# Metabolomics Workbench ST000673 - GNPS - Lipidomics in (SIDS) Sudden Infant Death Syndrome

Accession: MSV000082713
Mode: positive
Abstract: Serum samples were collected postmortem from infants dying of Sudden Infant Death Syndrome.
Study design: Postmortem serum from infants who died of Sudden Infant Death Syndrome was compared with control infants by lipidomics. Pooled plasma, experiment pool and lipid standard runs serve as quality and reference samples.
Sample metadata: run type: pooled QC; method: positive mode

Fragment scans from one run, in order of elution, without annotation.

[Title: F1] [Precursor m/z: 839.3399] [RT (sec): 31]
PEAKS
425.136/35
453.167/100
839.339/13

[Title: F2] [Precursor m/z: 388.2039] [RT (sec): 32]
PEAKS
105.071/100
106.075/63
119.049/4
121.065/14
122.070/10
129.058/7
148.070/3
259.189/3
267.123/4
268.126/6
282.108/4
317.242/3
370.171/7
371.233/8
371.315/5

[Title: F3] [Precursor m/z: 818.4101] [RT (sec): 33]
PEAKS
119.086/12
135.081/3
281.139/6
387.181/28
404.207/15
415.211/100
432.238/45
818.408/21

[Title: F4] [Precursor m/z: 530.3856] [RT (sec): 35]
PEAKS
115.087/3
116.109/5
116.144/99
119.084/4
133.087/4
341.114/6
415.259/6
417.223/4
477.366/4
513.365/16
530.384/100

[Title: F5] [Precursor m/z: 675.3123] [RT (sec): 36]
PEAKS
261.076/5
409.159/4
415.212/9
416.213/10
432.243/3
433.241/5
437.193/100
438.194/4
453.165/16

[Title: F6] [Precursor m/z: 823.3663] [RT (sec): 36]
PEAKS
409.162/23
437.194/100
823.365/31

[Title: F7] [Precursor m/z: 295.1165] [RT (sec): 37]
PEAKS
81.035/4
93.072/3
97.031/6
105.071/7
107.083/11
119.082/3
127.038/9
133.066/100
149.025/9
149.132/3
161.092/6
162.103/8
179.146/15
193.151/4
204.114/7
205.088/5
219.171/6
222.117/4
239.153/3
249.222/7
259.205/3
259.228/3
277.100/8
277.120/5
277.188/3
277.218/41
295.118/59

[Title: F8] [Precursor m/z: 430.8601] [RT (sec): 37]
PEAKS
103.054/3
105.073/4
119.086/13
120.085/6
133.065/100
135.079/3
135.088/3
147.071/3
151.075/8
163.109/10
173.139/3
177.128/10
201.156/4
237.187/7
255.178/7
269.199/8
279.124/38
297.135/72
367.296/16
367.309/3
395.298/18
396.179/5
413.204/16
413.301/9
414.170/5
414.198/22
414.225/8
415.209/27

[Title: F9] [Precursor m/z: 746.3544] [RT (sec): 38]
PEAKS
119.087/12
135.081/3
281.139/6
415.212/100
432.238/50
746.345/4

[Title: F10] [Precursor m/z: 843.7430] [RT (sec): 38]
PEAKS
119.090/7
415.197/39
415.217/59
430.227/40
432.222/40
433.235/100
453.175/82
457.154/14
457.175/14

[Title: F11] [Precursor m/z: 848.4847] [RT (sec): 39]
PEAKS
119.087/15
120.090/7
135.081/5
281.139/7
282.142/5
415.212/73
416.216/100
417.219/72
432.239/34
433.243/46
434.246/35

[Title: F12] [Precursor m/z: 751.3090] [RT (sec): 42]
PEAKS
337.104/10
437.193/100
751.308/14

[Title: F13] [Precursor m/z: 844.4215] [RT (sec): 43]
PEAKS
119.085/11
263.128/4
279.124/10
281.136/6
395.187/7
413.195/28
415.210/100
430.221/23
432.239/41
844.430/28

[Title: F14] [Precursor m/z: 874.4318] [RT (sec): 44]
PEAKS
119.086/12
281.140/3
415.213/56
432.239/14
443.206/74
460.267/100
874.437/28

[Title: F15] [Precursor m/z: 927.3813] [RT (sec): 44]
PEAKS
437.196/5
453.159/15
513.178/100
513.353/6
867.361/41
927.380/58

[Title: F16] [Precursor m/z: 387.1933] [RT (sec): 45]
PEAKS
83.051/3
175.016/35
227.048/3
231.080/6
275.067/8
313.121/7
314.125/19
331.131/92
370.188/30
387.195/100

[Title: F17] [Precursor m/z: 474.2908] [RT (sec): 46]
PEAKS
59.064/100
60.066/13
60.084/9
88.114/24
119.087/72
135.081/16
189.076/3
281.141/9
415.211/88
457.220/57
457.351/4

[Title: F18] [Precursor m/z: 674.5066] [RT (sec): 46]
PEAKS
117.092/1
119.085/4
133.087/4
135.079/1
175.134/2
177.113/2
195.122/1
221.136/1
233.182/2
239.147/2
260.140/1
260.205/3
260.225/1
288.292/4
290.267/2
327.202/2
371.232/2
387.193/2
415.211/21
415.249/1
416.219/1
417.219/1
432.236/4
437.199/8
438.189/3
459.271/6
459.286/3
459.296/2
460.284/1
612.253/1
614.178/12
639.460/3
639.505/1
657.427/2
657.475/10
674.500/100

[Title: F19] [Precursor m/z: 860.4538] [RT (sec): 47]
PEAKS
119.086/7
133.101/4
281.140/3
415.213/19
429.228/100
432.238/8
446.254/60
860.456/26

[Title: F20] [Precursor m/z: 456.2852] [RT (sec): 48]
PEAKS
59.062/17
71.086/4
88.078/4
88.114/84
89.061/3
119.084/5
133.088/9
173.135/5
177.118/5
201.184/6
223.163/8
251.197/3
261.231/7
263.129/5
279.232/6
303.230/10
313.113/6
327.197/7
327.212/3
357.317/6
358.953/3
367.300/6
375.331/17
385.309/27
397.212/5
403.320/61
421.288/4
421.331/68
439.244/8
439.336/100

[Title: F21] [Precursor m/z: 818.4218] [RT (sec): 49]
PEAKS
119.087/6
251.127/6
252.132/4
281.142/3
331.129/12
386.208/4
387.192/100
404.218/31
415.211/49
416.215/10
417.218/7
432.239/15
801.398/4
818.423/33

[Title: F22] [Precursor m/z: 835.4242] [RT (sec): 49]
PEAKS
421.220/100
437.194/33
835.417/59

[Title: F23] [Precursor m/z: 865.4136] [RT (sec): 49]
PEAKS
437.195/23
451.155/10
451.210/100
453.168/16
865.408/32

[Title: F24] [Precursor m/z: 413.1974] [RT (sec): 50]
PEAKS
69.035/5
85.035/3
105.077/6
115.074/5
119.085/4
129.057/6
133.066/100
135.082/5
247.003/3
263.129/31
279.122/76
343.262/4
395.186/12
396.303/5
413.195/98

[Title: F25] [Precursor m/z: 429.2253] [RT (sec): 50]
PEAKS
59.065/3
91.055/1
107.086/2
119.087/45
133.066/4
133.101/31
135.082/6
147.075/2
149.096/3
224.168/4
227.046/2
257.059/2
295.150/4
313.116/15
369.187/12
383.324/2
393.268/2
394.227/3
394.316/2
411.323/3
429.229/100

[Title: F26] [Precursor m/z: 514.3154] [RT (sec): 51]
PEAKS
83.087/2
100.113/27
119.086/11
135.080/2
281.138/3
415.212/25
454.164/2
497.366/1
514.316/100

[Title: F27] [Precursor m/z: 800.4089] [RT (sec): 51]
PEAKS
119.086/7
281.139/7
313.121/8
369.183/44
386.212/21
397.201/3
399.201/4
415.213/100
416.229/4
432.239/29
800.417/22

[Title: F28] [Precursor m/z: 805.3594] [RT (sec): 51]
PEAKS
391.183/15
437.194/100
805.369/24

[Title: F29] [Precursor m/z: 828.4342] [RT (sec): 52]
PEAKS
119.086/15
263.127/20
397.200/90
414.228/100
415.212/29
432.237/12
438.195/4
828.431/34

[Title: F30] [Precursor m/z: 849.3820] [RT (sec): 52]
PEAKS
415.208/7
416.215/12
417.217/11
418.215/4
433.236/5
434.245/5
435.170/100
435.254/3
437.194/90
453.171/8
849.379/34

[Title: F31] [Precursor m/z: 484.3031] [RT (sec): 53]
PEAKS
88.077/2
88.113/37
100.113/6
133.065/1
251.127/2
389.339/2
395.330/1
403.357/9
413.341/9
431.352/15
449.362/13
467.373/12
484.305/100

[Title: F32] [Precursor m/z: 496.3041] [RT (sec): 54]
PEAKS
83.088/1
100.113/15
119.085/2
263.127/2
283.181/1
397.198/4
425.345/1
436.160/1
437.194/4
438.196/2
443.321/1
461.354/1
479.347/1
479.378/1
496.305/100

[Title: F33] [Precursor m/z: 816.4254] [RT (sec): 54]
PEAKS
119.086/11
133.066/12
135.080/3
251.127/50
261.111/5
263.127/5
281.139/9
385.202/38
397.204/8
402.226/27
415.212/100
419.181/5
420.182/6
432.236/35
439.248/22
457.260/11
474.285/22
616.169/9
616.197/4
816.433/42

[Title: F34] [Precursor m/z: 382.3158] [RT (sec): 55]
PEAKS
89.062/6
119.087/4
133.084/6
159.116/4
171.178/6
177.107/6
186.128/3
195.122/4
215.200/9
239.147/33
240.138/5
293.205/3
329.252/4
347.254/7
364.279/4
365.218/5
365.291/100
382.317/79

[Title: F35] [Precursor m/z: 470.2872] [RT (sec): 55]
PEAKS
74.098/24
89.061/4
100.111/1
102.128/1
109.102/1
133.088/6
177.111/2
184.072/4
186.079/2
215.202/3
221.144/2
259.229/3
263.132/3
274.150/2
281.255/2
284.189/3
291.276/4
301.254/1
327.202/9
375.321/4
389.345/23
399.328/2
407.354/3
417.012/2
417.336/18
429.125/3
429.141/6
434.377/6
435.345/18
453.227/2
453.346/41
470.291/100

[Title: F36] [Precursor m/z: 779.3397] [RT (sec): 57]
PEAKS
365.136/72
437.192/100
467.180/3
479.245/4
481.223/6
617.180/4
779.341/31

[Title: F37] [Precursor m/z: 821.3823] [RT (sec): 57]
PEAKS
407.183/100
437.194/91
453.166/6
479.241/14
821.386/60

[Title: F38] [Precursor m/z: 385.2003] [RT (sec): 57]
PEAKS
105.069/4
133.065/100
235.133/6
251.128/42
367.183/5
368.291/3

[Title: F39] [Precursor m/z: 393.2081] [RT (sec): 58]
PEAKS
59.065/1
131.086/1
149.028/1
150.031/2
163.014/1
163.150/1
219.175/4
231.216/1
243.135/7
290.238/1
292.170/1
333.235/1
335.294/1
337.024/6
352.173/1
352.204/1
357.272/1
375.294/3
376.238/3
393.204/100

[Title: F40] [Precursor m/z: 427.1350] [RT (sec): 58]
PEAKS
59.063/15
83.088/1
88.115/8
91.055/1
115.117/2
119.087/13
133.063/3
147.117/1
367.216/1
391.326/6
409.337/4
410.244/3
410.278/1
410.318/12
427.139/100
